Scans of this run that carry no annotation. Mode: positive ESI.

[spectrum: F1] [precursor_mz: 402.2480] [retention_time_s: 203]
#Ion m/z,abundance
95.087,4
102.077,3
109.061,3
111.043,5
111.087,3
129.054,4
163.070,5
163.138,3
167.117,4
181.048,5
182.999,3
185.128,6
195.139,4
201.113,5
203.110,3
207.060,3
208.065,3
213.110,3
223.110,3
231.098,11
233.054,14
233.077,30
236.169,3
247.082,4
269.228,4
283.083,3
287.114,3
313.205,3
339.221,5
347.254,3
355.178,4
382.266,3
383.203,5
400.185,4
400.219,3
402.246,100

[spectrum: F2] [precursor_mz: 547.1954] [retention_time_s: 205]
#Ion m/z,abundance
233.080,11
234.085,3
337.106,100
338.108,22
339.117,4

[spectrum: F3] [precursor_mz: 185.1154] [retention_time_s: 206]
#Ion m/z,abundance
95.085,7
96.094,7
107.092,7
109.104,10
133.102,10
151.125,4
157.142,11
163.117,18
167.113,22
173.042,6
181.028,7
181.129,8
185.114,100

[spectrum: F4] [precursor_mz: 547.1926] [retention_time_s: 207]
#Ion m/z,abundance
233.077,13
337.106,100
338.061,3
338.108,21
339.112,5

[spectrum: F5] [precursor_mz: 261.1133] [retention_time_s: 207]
#Ion m/z,abundance
81.973,7
93.058,5
102.058,4
117.054,4
125.061,6
139.095,4
143.101,6
146.076,5
149.090,3
157.108,5
159.082,6
159.100,7
159.120,5
161.134,5
163.117,8
177.101,5
207.105,5
207.132,10
209.118,5
216.109,6
225.116,6
226.117,5
226.137,5
229.077,8
232.192,12
233.068,4
238.059,5
242.218,6
243.059,5
243.083,5
243.127,6
243.165,3
244.118,6
245.120,4
257.072,4
261.112,100

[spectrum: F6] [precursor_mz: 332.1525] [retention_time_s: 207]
#Ion m/z,abundance
86.089,5
95.084,5
98.055,9
100.029,7
105.036,11
107.050,5
108.050,5
118.057,7
121.091,5
143.083,6
149.061,100
150.058,14
182.107,6
184.155,6
186.172,5
189.039,8
198.138,6
209.094,6
210.053,5
213.124,8
215.060,5
221.149,6
226.148,7
229.052,5
233.141,9
253.077,6
255.109,7
256.074,5
261.234,7
265.112,7
292.088,5
296.234,5
297.189,8
314.197,10
330.135,6
330.244,8

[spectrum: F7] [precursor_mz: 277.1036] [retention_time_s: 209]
#Ion m/z,abundance
95.086,6
107.053,8
109.065,7
143.107,7
147.118,5
174.052,6
178.055,3
188.072,10
188.125,8
193.080,5
202.125,3
211.097,4
217.122,2
221.047,5
225.028,11
229.055,3
231.103,4
233.136,4
240.132,5
243.025,3
248.094,5
249.096,5
258.175,6
261.110,3
262.138,4
263.312,2
275.107,4
275.203,3
277.107,100

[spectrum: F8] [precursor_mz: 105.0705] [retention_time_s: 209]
#Ion m/z,abundance
95.047,14
105.073,100

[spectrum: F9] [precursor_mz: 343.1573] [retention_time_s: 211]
#Ion m/z,abundance
85.066,4
99.077,6
102.024,5
105.030,16
106.041,4
107.087,4
109.035,4
112.113,4
120.077,4
132.093,4
135.081,5
135.115,4
140.103,5
163.009,4
163.076,100
164.082,7
170.095,4
175.119,5
175.228,4
181.053,6
187.024,4
199.106,4
201.126,4
203.102,4
209.163,4
212.141,4
221.118,6
223.136,4
273.103,4
293.204,4
317.093,7
326.178,4
328.245,4
341.106,6
341.177,8
341.283,4

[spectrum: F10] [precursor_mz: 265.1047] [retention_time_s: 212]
#Ion m/z,abundance
85.065,1
99.048,3
113.960,1
121.061,2
122.075,2
151.951,2
160.089,2
161.024,2
163.056,2
165.130,1
167.108,1
171.074,2
177.105,1
179.081,2
180.009,1
181.079,2
187.112,2
191.013,2
191.115,2
197.113,1
208.108,2
211.133,2
225.089,1
229.132,3
229.152,3
236.119,1
246.168,2
247.136,3
247.177,2
249.074,2
249.128,2
252.208,2
253.077,2
254.180,1
263.236,2
265.106,100

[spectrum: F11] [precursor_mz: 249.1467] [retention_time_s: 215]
#Ion m/z,abundance
112.046,2
118.038,8
127.095,11
155.044,4
165.066,13
189.128,5
197.120,4
211.132,7
223.137,17
223.258,2
233.121,8
241.073,10
243.077,9
247.086,8
249.144,100

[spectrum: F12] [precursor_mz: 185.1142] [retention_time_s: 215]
#Ion m/z,abundance
125.058,74
139.102,43
139.112,53
145.108,100
163.102,61
163.115,56
167.107,76

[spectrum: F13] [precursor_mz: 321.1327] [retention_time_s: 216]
#Ion m/z,abundance
105.032,5
122.041,5
123.036,3
123.117,4
149.082,5
166.954,4
167.146,4
178.082,3
185.077,3
197.120,4
205.053,4
207.081,3
207.114,5
219.078,5
219.098,3
227.125,4
238.253,2
238.983,4
257.049,5
261.141,6
261.172,2
263.085,6
267.115,3
268.136,5
277.059,3
283.164,2
286.171,3
287.171,4
303.151,4
304.164,5
304.196,2
306.185,3
319.111,3
319.157,11
319.224,5
321.130,100

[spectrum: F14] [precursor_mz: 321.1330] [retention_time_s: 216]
#Ion m/z,abundance
102.850,50
113.056,52
119.079,41
151.038,48
161.089,32
162.053,100
167.082,46
173.056,47
175.101,45
187.127,47
190.080,58
193.084,37
197.092,77
209.096,42
215.151,44
217.089,47
221.059,38
234.170,39
239.979,41
255.175,51
257.056,63
260.076,64
273.053,38
281.163,31
284.185,26
285.179,61
292.106,40
300.819,46
303.083,25
303.122,71
304.223,71
305.131,37
319.179,25
319.241,33

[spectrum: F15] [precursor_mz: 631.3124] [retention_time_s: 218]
#Ion m/z,abundance
98.917,4
98.985,100
100.958,4
105.036,5
129.062,5
129.078,4
137.027,4
159.048,4
169.091,4
177.106,5
179.110,6
181.049,4
197.117,3
200.097,5
211.048,8
211.111,64
212.101,7
229.226,4
230.158,4
233.085,5
281.148,4
291.135,5
291.201,5
315.165,4
337.108,8
339.170,4
355.186,5
365.202,3
369.214,5
421.204,34
422.172,4
422.221,11
423.208,7
451.264,4
627.324,3
629.248,3

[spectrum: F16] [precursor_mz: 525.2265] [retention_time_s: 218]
#Ion m/z,abundance
89.059,11
116.973,8
125.000,9
131.075,10
133.087,22
141.090,9
149.061,100
150.065,15
161.134,20
169.029,9
170.084,8
177.108,20
177.131,9
181.054,13
181.165,16
211.048,9
243.063,21
257.096,10
269.098,9
297.274,10
315.120,12
316.131,10
316.168,10
316.217,11
317.123,10
317.271,9
325.203,11
337.096,20
338.081,9
339.114,11
365.132,13
448.197,9
453.935,9
482.273,9
507.271,9
523.261,9

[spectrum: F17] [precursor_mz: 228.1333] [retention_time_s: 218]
#Ion m/z,abundance
95.079,14
98.984,100
99.037,8
116.995,11
121.099,8
123.073,8
127.085,10
149.040,9
149.061,50
150.066,12
183.138,11
191.078,6
191.109,17
201.085,12
209.108,11
209.149,10
210.157,10
210.184,5
211.109,27
211.167,10
211.825,6
212.098,10
212.196,15
213.186,8
228.130,9

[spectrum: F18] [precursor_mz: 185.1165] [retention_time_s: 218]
#Ion m/z,abundance
99.072,25
121.076,17
136.924,25
149.125,7
161.095,18
163.098,24
167.093,21
172.953,22
178.970,22
181.121,13
185.114,100

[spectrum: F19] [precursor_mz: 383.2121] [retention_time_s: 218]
#Ion m/z,abundance
98.983,100
109.100,26
114.067,32
116.109,26
152.110,36
153.092,40
160.119,28
174.097,43
177.102,35
179.073,38
184.068,21
185.057,24
218.099,24
225.112,23
239.031,23
241.201,22
251.130,22
253.159,27
258.106,30
267.093,29
268.157,23
277.107,27
286.964,21
299.272,22
304.206,32
307.070,23
309.234,34
317.043,22
340.117,23
347.219,40
354.210,42
365.179,27
367.216,39
381.141,31
381.202,75
383.206,84

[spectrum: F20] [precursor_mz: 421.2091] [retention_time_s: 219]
#Ion m/z,abundance
98.985,100
100.080,4
105.036,15
116.989,8
133.071,4
149.032,6
149.059,23
150.069,4
165.068,5
177.126,5
178.118,4
180.990,4
189.118,4
194.192,4
196.089,7
205.029,4
205.084,6
211.093,16
211.111,17
213.117,5
218.089,5
229.129,8
234.085,5
247.064,6
247.090,6
261.106,6
263.095,4
265.114,4
266.101,4
318.056,4
340.239,6
384.174,5
403.210,4
403.252,4
404.111,4
419.226,12

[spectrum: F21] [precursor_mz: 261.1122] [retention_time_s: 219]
#Ion m/z,abundance
95.084,7
97.070,13
115.082,4
147.121,7
162.842,4
179.139,9
207.180,6
211.028,5
243.162,11
245.133,7
259.238,13
261.110,100

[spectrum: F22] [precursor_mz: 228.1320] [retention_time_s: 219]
#Ion m/z,abundance
97.074,16
98.985,52
99.047,12
99.094,6
105.032,29
106.036,14
111.089,10
121.069,14
123.084,15
127.089,17
127.115,12
128.108,8
131.051,16
141.097,17
142.109,11
147.093,18
149.058,100
149.136,10
150.036,17
150.071,13
152.085,12
153.089,10
163.081,10
165.156,14
176.158,12
191.181,13
193.126,10
193.159,16
195.059,12
209.134,9
210.148,11
210.165,12
211.086,33
211.135,3
211.157,11
212.111,14

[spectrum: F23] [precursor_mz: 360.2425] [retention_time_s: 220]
#Ion m/z,abundance
93.069,9
105.033,9
107.054,7
109.098,8
129.071,7
132.109,8
143.094,15
149.126,9
152.072,8
153.080,7
163.077,100
164.062,13
164.075,10
180.055,11
185.113,8
199.017,12
211.139,10
221.158,9
223.143,13
233.082,7
246.053,10
246.170,12
251.843,7
256.146,15
259.212,10
275.201,8
277.177,7
299.257,7
299.273,8
322.187,10
323.186,9
325.105,10
326.209,8
327.184,7
358.254,12
360.241,24

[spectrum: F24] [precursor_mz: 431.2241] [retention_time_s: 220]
#Ion m/z,abundance
89.061,17
133.090,4
142.127,3
147.118,4
151.103,3
157.125,5
166.171,3
170.993,4
177.119,8
185.113,3
187.100,4
194.123,4
209.091,4
211.132,3
213.050,3
225.180,4
227.122,6
237.895,4
238.132,4
245.072,5
250.106,4
261.116,3
265.146,4
269.153,3
275.172,4
299.217,3
316.209,3
335.141,4
356.084,4
380.247,3
395.258,4
409.210,3
411.235,3
412.242,3
429.302,10
431.224,100

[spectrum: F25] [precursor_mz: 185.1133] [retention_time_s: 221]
#Ion m/z,abundance
85.011,22
107.086,13
125.065,5
136.933,15
156.098,13
157.145,16
158.158,8
163.091,13
163.116,58
167.057,13
167.107,24
169.834,5
172.912,9
185.113,100

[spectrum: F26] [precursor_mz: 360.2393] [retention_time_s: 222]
#Ion m/z,abundance
100.040,9
105.035,6
114.133,7
130.042,6
134.102,7
137.091,7
143.107,8
147.103,8
163.077,100
164.082,13
168.110,6
168.139,18
169.075,6
170.120,7
179.098,10
207.064,8
207.091,6
218.136,6
227.121,7
230.101,7
231.136,7
233.154,6
237.168,9
242.121,8
243.165,7
244.114,6
247.097,6
281.209,6
282.210,6
294.217,6
300.244,6
309.196,7
316.259,7
323.148,6
325.203,6
342.169,7

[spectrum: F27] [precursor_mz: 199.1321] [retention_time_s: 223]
#Ion m/z,abundance
85.027,75
86.015,12
95.084,5
98.061,10
107.094,9
129.072,4
135.122,16
142.121,10
153.091,7
153.131,39
154.082,3
154.126,7
155.078,8
163.115,18
181.083,12
181.119,100
181.167,5
182.120,13
182.194,6
199.130,53

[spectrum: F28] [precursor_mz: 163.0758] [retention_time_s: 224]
#Ion m/z,abundance
105.036,48
106.036,22
107.070,9
139.010,13
163.079,100

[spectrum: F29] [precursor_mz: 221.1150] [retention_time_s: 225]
#Ion m/z,abundance
97.105,77
109.106,48
124.954,100
147.126,31
161.131,51
167.825,80
217.054,62

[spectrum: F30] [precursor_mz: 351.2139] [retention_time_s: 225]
#Ion m/z,abundance
89.059,3
123.086,3
125.088,2
164.052,3
165.087,3
166.089,2
167.089,2
173.104,3
175.103,2
178.084,2
183.095,3
191.180,3
207.110,4
213.100,3
218.185,2
227.116,2
231.051,2
234.121,3
246.107,3
248.082,3
249.144,3
250.116,3
250.144,3
265.163,3
267.042,2
270.198,3
280.213,3
295.192,4
313.199,3
315.197,3
317.219,2
325.210,3
334.205,4
349.048,3
349.191,19
351.212,100

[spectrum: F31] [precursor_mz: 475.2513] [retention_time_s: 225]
#Ion m/z,abundance
89.055,22
100.080,15
101.057,15
105.047,18
125.082,14
131.073,25
133.085,36
163.072,15
163.108,22
167.075,16
167.115,18
176.111,14
177.115,24
194.156,15
217.045,14
219.122,15
233.081,21
253.100,15
267.126,25
267.163,22
280.161,14
281.007,17
283.073,15
283.179,20
291.208,17
299.082,23
305.112,25
336.192,15
364.252,16
443.231,14
454.209,20
455.346,18
456.296,14
473.314,22
473.360,17
475.255,100

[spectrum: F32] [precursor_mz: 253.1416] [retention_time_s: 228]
#Ion m/z,abundance
95.088,66
98.980,76
105.032,78
121.067,83
157.093,45
177.074,51
182.081,40
182.982,88
183.067,52
187.115,63
193.134,54
194.150,49
198.103,25
199.065,70
206.168,14
207.063,51
209.153,100
215.146,56
219.215,91
223.754,36
229.071,20
233.068,50
237.166,29

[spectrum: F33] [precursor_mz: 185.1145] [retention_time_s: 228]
#Ion m/z,abundance
85.066,6
116.052,9
133.953,8
145.094,11
145.109,16
157.114,7
162.997,6
163.113,20
165.119,7
166.094,12
167.108,3
169.126,10
181.104,11
181.122,16
185.114,100

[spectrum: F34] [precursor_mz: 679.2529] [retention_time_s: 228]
#Ion m/z,abundance
93.067,4
95.090,4
117.088,3
167.104,6
177.092,5
179.107,4
194.084,5
195.106,3
228.146,4
235.089,4
235.154,3
273.160,3
297.182,6
316.189,3
325.175,4
335.178,6
337.008,4
337.035,5
337.104,75
338.116,10
339.104,4
348.150,4
351.174,3
363.153,7
364.163,3
364.676,4
365.048,4
365.136,100
366.140,27
367.151,6
550.288,4
586.841,3
587.369,3
613.317,4
633.259,4
677.354,6

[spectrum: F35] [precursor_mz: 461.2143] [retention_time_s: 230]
#Ion m/z,abundance
93.070,5
102.046,7
111.068,5
128.046,7
137.098,8
137.131,6
148.061,7
165.048,6
182.037,6
192.137,5
196.123,5
209.115,5
229.148,9
231.130,5
231.152,7
233.079,66
234.086,8
238.218,5
245.073,7
249.103,5
251.126,100
252.127,12
253.135,5
254.129,6
261.117,10
266.171,7
283.107,7
284.210,7
293.141,6
307.097,6
378.731,6
406.186,6
440.232,7
444.281,5
459.259,7
459.334,8

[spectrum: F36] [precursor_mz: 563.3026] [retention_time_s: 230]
#Ion m/z,abundance
183.121,1
216.132,1
217.136,1
233.130,1
251.129,4
268.087,1
271.077,1
298.163,1
315.225,1
316.207,1
321.121,1
331.167,1
333.068,1
333.153,1
335.187,2
336.183,1
337.031,1
337.104,11
337.195,1
338.103,2
347.194,1
349.159,1
349.201,1
351.090,1
351.142,3
351.213,1
352.150,2
365.136,1
375.178,1
375.200,1
543.311,1
560.348,1
561.273,1
561.297,1
561.351,2
563.302,100

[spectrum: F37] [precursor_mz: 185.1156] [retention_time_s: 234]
#Ion m/z,abundance
109.029,8
112.109,13
125.094,33
139.079,16
145.103,9
153.094,17
163.101,15
163.120,29
166.831,3
181.105,20
182.122,11
185.118,100

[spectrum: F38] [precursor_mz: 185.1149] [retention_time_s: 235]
#Ion m/z,abundance
91.054,15
95.013,14
95.050,11
95.087,7
107.078,11
120.079,10
123.123,11
125.056,12
127.099,22
139.115,22
145.106,11
161.094,19
163.100,8
163.115,6
178.997,7
181.135,9
185.116,100

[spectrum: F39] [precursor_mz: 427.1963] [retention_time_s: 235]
#Ion m/z,abundance
88.111,10
91.061,12
117.057,11
121.099,16
125.101,9
126.025,10
129.111,12
133.090,9
154.083,9
161.135,20
163.080,11
177.099,10
191.111,12
195.103,9
198.186,9
210.085,10
215.162,11
258.092,9
269.084,9
272.244,10
273.087,9
295.177,9
303.198,11
310.108,12
321.229,18
325.206,9
326.173,10
335.213,15
343.237,9
361.072,10
365.293,11
375.221,9
397.212,11
407.274,13
425.216,100
427.199,44

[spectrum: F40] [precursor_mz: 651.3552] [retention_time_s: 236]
#Ion m/z,abundance
337.105,88
337.162,3
338.108,20
339.105,3
649.335,4
651.357,100

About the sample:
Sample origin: Homo sapiens
Instrument: maXis
Study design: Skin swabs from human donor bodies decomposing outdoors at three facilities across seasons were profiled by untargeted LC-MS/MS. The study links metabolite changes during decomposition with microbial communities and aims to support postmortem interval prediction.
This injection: material: skin swab; extract: 80% methanol; clinical group: deceased; method: reverse phase C18, positive ESI, maXis II; treatment: decomposition of donor body outdoors
Data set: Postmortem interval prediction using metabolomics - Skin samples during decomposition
